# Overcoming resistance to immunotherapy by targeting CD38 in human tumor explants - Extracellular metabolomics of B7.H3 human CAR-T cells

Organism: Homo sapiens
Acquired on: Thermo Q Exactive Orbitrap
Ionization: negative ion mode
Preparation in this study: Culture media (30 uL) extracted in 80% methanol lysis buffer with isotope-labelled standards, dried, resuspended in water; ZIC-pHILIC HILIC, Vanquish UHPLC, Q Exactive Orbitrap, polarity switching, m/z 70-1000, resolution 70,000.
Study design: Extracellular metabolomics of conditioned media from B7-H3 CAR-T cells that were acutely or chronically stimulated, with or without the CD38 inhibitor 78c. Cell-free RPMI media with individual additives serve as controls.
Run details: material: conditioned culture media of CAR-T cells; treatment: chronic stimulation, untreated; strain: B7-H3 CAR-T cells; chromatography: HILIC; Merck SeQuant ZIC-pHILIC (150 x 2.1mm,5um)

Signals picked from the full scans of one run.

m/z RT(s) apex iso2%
419.067 630 1.4e7 4
165.040 630 1.0e7 -
454.088 630 7.8e6 -
85.029 630 6.7e6 -
148.033 630 6.4e6 -
130.022 630 5.1e6 -
83.014 630 2.9e6 -
209.030 631 3.9e7 2
401.057 631 2.7e7 -
87.009 632 3.0e7 -
145.014 632 8.2e6 -
147.030 633 1.1e8 -
94.980 633 2.4e7 -
111.008 633 1.6e7 -
192.023 633 1.2e7 -
129.019 634 9.3e7 1
87.008 634 3.2e7 1
145.014 634 1.0e7 -
99.008 634 9.8e6 -
75.009 634 4.4e6 -
425.002 634 3.8e6 -
260.998 634 3.6e6 -
239.016 635 1.1e8 9
101.024 635 4.7e7 -
89.024 635 1.3e7 -
120.012 635 8.2e6 5
163.024 635 8.0e6 -
207.014 635 7.3e6 -
425.037 637 7.6e6 -
96.969 638 6.2e7 -
407.027 638 1.2e7 -
78.959 638 7.0e6 -
406.031 638 3.2e6 -
336.993 639 7.4e6 8
288.996 640 1.4e7 2
307.007 640 6.6e6 -
394.959 640 3.0e6 -
94.980 642 1.1e7 -
78.959 643 4.9e7 -
101.024 643 2.2e7 -
